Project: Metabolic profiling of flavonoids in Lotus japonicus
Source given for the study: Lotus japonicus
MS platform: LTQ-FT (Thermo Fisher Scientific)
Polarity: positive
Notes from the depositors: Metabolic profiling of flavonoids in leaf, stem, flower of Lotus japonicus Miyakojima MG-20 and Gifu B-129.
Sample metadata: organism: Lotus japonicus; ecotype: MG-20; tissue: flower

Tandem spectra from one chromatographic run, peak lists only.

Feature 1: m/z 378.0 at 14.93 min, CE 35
310.0	100
309.3	24
311.1	12
308.0	5

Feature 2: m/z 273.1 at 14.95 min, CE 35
185.1	100
255.1	52
227.1	47
227.7	43
226.1	42
228.7	36
186.2	25
254.2	25
263.5	25
140.0	24
161.3	22
271.3	19
251.1	18
264.4	17
199.7	17
211.6	15
259.2	15
191.2	14

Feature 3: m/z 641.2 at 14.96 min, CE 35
512.1	100
383.1	90
513.1	16
623.1	16
384.1	13
624.1	5
494.2	5

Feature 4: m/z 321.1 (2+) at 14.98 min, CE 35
256.7	100
383.1	75
130.0	61
512.1	55
312.8	42
289.6	18
312.0	13
552.1	11
280.7	10
384.2	10
513.1	9
423.1	7
247.7	7
385.2	7
514.1	6
290.3	6
257.7	5
238.6	5

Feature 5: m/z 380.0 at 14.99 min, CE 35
311.9	100
310.9	45
309.9	20
312.9	14

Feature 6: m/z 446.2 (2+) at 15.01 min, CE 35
321.1	100

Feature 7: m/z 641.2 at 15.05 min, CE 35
512.1	100
383.1	88
623.1	17
513.1	16
384.1	13
494.2	5
624.1	5

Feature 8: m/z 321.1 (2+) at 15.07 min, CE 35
256.7	100
383.1	79
512.1	67
130.1	63
312.5	49
289.7	20
513.2	15
384.2	13
257.7	12
313.4	11
552.2	10
423.1	8
385.1	8
247.6	7
514.2	6
238.5	5
191.1	4
290.6	4

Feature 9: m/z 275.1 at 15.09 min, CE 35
257.0	100
229.1	82
199.0	57
185.0	43
256.0	24
161.2	21
218.6	20
231.2	19
265.2	18
257.9	18
266.2	17
247.9	16
146.1	12
262.6	12
227.1	11
245.1	11
251.5	11
246.9	10

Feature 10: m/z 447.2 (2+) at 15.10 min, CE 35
321.2	100

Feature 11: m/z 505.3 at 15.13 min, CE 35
253.0	100
414.8	28
324.9	12
342.9	10

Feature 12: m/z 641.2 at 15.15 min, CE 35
512.1	100
383.1	89
513.1	21
623.2	17
384.2	15

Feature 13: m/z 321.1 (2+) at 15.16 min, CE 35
256.7	100
383.2	93
130.0	74
512.1	73
312.8	43
289.7	32
384.2	16
312.1	15
423.0	9
513.2	9
247.8	9
514.2	9
276.4	8
290.7	7
257.7	7
238.8	7
552.1	7
280.6	6

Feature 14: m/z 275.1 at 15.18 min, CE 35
185.2	100
229.0	82
257.2	49
232.9	42
234.5	31
255.8	27
211.1	26
231.2	26
161.1	24
210.2	23
113.1	19
208.7	19
191.6	15
204.1	15
229.7	15
198.8	14
254.8	13
130.9	13

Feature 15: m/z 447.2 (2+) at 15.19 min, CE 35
321.1	100
322.2	4

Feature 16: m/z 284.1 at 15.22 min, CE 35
152.1	100
153.1	5

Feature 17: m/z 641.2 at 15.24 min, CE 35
512.1	100
383.1	87
513.2	19
623.1	17
384.1	14
624.2	4
494.3	4

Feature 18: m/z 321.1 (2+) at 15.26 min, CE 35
256.7	100
383.0	84
512.1	57
130.1	55
312.5	46
289.6	21
313.3	15
384.1	12
513.1	11
423.1	9
514.3	8
552.1	7
385.2	7
276.8	7
247.8	6
290.7	5
280.5	5
303.3	5

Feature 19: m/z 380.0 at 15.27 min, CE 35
311.9	100
310.9	44
309.9	19
313.0	13

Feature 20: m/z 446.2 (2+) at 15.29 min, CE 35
321.2	100

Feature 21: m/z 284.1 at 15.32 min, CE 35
152.1	100
153.1	4

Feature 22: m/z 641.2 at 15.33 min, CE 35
512.1	100
383.1	87
513.2	17
623.2	16
384.1	15
494.2	5
624.3	5

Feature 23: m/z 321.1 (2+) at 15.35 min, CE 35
256.7	100
383.1	84
130.1	69
512.1	59
312.5	45
289.6	29
552.3	16
513.1	15
313.2	14
257.7	10
384.1	9
280.6	9
276.9	8
385.2	7
247.7	5
423.1	5
514.1	5
193.1	4

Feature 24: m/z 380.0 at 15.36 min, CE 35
312.0	100
311.1	58
310.0	19
313.0	15

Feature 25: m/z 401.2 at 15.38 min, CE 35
343.2	100
344.3	18
189.3	9
383.1	4

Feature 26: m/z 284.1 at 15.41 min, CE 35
152.0	100

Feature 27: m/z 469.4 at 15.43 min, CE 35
373.1	100
221.1	53
343.3	35
373.8	32
450.1	25
203.2	19
340.1	18
451.1	16
321.1	15
425.2	14
452.1	11
220.5	11
344.3	11
424.1	10
336.0	10
222.2	10
374.6	9
297.2	9

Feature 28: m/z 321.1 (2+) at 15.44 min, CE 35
256.7	100
383.0	78
130.1	62
512.1	56
312.5	38
289.7	23
513.1	15
384.2	10
313.4	10
257.7	8
552.2	8
275.1	7
280.5	7
423.1	6
193.2	6
514.1	6
385.2	5
247.7	5

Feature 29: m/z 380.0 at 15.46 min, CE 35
312.0	100
311.0	45
310.0	15
313.0	12

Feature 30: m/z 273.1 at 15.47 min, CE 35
185.1	100
255.3	96
271.2	68
197.2	53
228.1	50
232.2	50
264.4	49
245.1	46
231.1	37
256.3	36
198.2	35
254.5	33
262.6	28
171.3	26
227.2	26
226.2	26
215.1	25
136.9	21

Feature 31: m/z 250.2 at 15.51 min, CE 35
173.0	100
115.0	31
174.1	12
117.1	10
175.0	8
231.0	6
101.0	5
116.3	4

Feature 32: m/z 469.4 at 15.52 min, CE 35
329.8	100
221.2	78
451.1	57
343.2	51
203.1	47
235.3	46
374.2	34
450.1	33
336.1	32
331.2	30
329.0	30
452.3	28
421.9	26
340.0	24
297.2	22
424.1	21
427.1	17
373.0	16

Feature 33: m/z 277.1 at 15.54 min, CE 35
148.1	100
184.0	36
259.0	24
130.0	12
115.0	10
237.0	10
202.0	7
140.1	7
149.2	6
217.0	5
158.1	5
260.1	4

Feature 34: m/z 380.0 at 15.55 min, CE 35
312.0	100
311.0	41
310.0	16
313.0	12

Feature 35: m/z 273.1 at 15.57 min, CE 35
197.2	100
185.2	76
254.3	47
255.0	44
227.1	44
271.3	39
199.0	38
201.1	29
153.1	26
226.0	24
198.1	23
232.2	22
228.2	21
215.1	20
216.8	19
216.0	18
154.3	17
200.2	15

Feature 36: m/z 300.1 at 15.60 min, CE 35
242.0	100
185.0	53
170.1	44
243.1	10
281.2	10
273.1	8
283.2	7
152.0	6
186.3	4
224.0	4

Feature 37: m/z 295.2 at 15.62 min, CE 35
249.1	100
278.1	31
250.0	15
180.1	8

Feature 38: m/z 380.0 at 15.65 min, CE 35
312.0	100
311.0	39
310.0	31
313.0	11

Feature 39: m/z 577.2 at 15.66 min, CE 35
300.0	100
436.7	15
437.7	5
435.8	5

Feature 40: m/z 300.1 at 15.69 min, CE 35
185.0	100
241.9	24
273.2	13
137.1	12
239.7	11
283.1	11
271.0	8
281.1	6
184.3	5
243.1	5
170.1	4

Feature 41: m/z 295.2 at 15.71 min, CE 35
249.0	100
278.1	20
250.0	14
180.1	4

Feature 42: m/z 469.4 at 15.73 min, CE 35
329.7	100
340.1	80
235.3	79
374.1	50
330.9	38
422.1	35
451.1	33
423.2	22
297.0	22
329.0	21
458.9	20
452.1	20
237.0	19
307.2	19
453.2	19
331.7	17
424.1	17
428.1	17

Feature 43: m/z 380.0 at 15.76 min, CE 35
312.0	100
311.0	44
310.0	14
313.1	11

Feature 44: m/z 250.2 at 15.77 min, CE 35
173.0	100
115.0	34
117.1	13
174.0	12
101.0	7
175.0	6
231.0	5

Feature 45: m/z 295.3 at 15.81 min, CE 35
249.1	100
278.1	21
250.1	14

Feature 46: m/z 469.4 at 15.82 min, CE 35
340.1	100
450.2	71
235.3	52
451.1	45
297.2	41
329.5	39
423.0	37
374.2	35
427.1	28
308.9	27
424.1	26
422.1	24
331.2	23
452.2	23
410.1	21
357.3	21
409.2	21
408.3	19

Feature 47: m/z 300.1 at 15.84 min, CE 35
185.0	100
273.1	79
241.1	27
283.1	24
240.2	18
246.3	16
269.8	15
253.1	15
281.1	15
239.4	14
282.1	13
255.3	12
242.0	12
259.1	11
274.2	10
242.9	9
186.0	9
137.1	9

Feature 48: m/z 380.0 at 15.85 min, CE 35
312.0	100
311.0	40
310.0	28
313.0	10

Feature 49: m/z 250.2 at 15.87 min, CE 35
173.0	100
114.9	30
117.0	11
174.1	9
175.0	9
100.9	6

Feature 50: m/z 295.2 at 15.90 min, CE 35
249.1	100
278.1	77
250.1	17
163.0	6
279.1	6
180.0	5

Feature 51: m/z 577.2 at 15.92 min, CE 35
300.1	100
549.2	5

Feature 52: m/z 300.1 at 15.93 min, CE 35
273.1	100
185.1	78
241.5	17
283.3	12
255.8	6
257.7	6
259.0	5
274.3	4
279.5	4

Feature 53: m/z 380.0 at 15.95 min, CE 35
312.0	100
311.0	40
310.0	20
313.0	12

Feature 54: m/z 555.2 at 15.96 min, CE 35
547.6	100
533.7	45
531.5	31
542.9	28
538.1	27
537.0	24
542.1	24
460.5	23
416.2	20
427.0	19
426.2	18
504.8	18
439.1	16
527.7	16
541.3	14
492.5	14
420.5	14
508.0	14

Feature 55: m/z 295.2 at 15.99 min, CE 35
249.1	100
278.1	61
250.1	14
279.1	4
180.1	4
163.1	4

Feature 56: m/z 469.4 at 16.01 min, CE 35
329.3	100
452.0	51
449.9	50
235.2	37
424.1	35
330.1	30
423.0	30
297.2	28
335.0	27
355.0	26
450.9	26
340.0	23
193.2	23
427.0	23
422.0	22
448.8	20
370.9	18
168.0	17

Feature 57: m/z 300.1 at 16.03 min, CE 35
273.1	100
185.0	87
283.1	46
290.5	29
259.0	24
258.0	23
260.1	21
240.8	18
168.1	17
281.1	15
274.2	14
282.0	13
291.5	11
241.7	11
256.8	10
253.4	9
214.5	8
219.4	8

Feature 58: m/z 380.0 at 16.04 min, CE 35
311.9	100
310.9	44
309.9	20
313.0	13

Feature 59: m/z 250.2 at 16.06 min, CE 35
173.0	100
115.0	31
117.0	11
174.0	11
175.0	8
231.0	6
101.1	6

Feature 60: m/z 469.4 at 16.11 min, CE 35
452.0	100
451.1	98
235.2	92
427.0	90
449.9	85
425.2	84
297.1	82
387.1	61
403.6	56
237.2	56
303.2	55
371.2	51
381.1	49
424.0	47
339.7	47
313.1	45
307.1	43
306.5	40

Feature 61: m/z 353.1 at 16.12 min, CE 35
192.1	100
185.1	16
334.9	15
174.1	14
162.1	11
336.0	9
333.8	9
145.1	8
307.0	7
191.1	7
311.1	6
308.2	6
220.1	6
316.1	5
317.1	5
312.0	5
240.8	5
329.6	5

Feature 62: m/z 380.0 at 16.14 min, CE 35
311.9	100
311.0	45
309.9	19
312.9	13

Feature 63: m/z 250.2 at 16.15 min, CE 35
173.0	100
115.0	31
117.1	12
174.1	10
175.0	8
101.1	7
231.0	5

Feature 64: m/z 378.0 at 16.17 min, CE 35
310.0	100
309.2	23
310.9	14
308.0	5

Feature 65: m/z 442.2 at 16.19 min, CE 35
279.9	100
395.0	8
423.9	5
196.1	4

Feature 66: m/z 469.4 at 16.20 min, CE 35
451.0	100
306.9	86
235.2	78
289.2	54
452.1	47
427.1	43
297.3	42
303.2	36
450.1	32
237.1	31
321.0	25
423.1	23
316.7	22
425.3	22
424.2	21
421.9	19
428.9	19
432.0	19

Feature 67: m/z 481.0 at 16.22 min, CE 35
439.9	100
438.0	22
457.6	17
441.0	17
439.0	13
352.2	5

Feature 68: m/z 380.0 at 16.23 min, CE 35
311.9	100
311.0	42
310.0	22
312.9	12

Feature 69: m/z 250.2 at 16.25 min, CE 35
173.0	100
114.9	29
117.0	11
174.0	10
175.0	8
100.9	7
231.0	6

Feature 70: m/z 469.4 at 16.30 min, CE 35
451.0	100
307.0	91
235.3	88
289.0	77
452.1	66
450.4	47
423.1	28
271.1	27
338.9	26
308.2	25
442.9	23
424.0	21
340.0	18
297.3	17
425.3	16
317.2	15
237.1	15
428.9	15

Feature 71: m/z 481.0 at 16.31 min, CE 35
440.0	100
438.0	32
441.0	16
457.5	14
439.0	13

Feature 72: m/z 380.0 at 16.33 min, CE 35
312.0	100
310.9	44
310.0	23
313.0	13

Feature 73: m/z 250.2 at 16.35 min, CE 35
173.0	100
115.0	28
117.0	14
174.0	12
175.1	6
101.0	6

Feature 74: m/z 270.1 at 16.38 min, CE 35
243.1	100
185.1	35
225.1	15
244.1	13
212.2	7
247.9	7
225.9	6
139.0	6
233.9	6
231.2	5
226.9	5
252.6	5
251.9	5
228.0	5
159.1	5
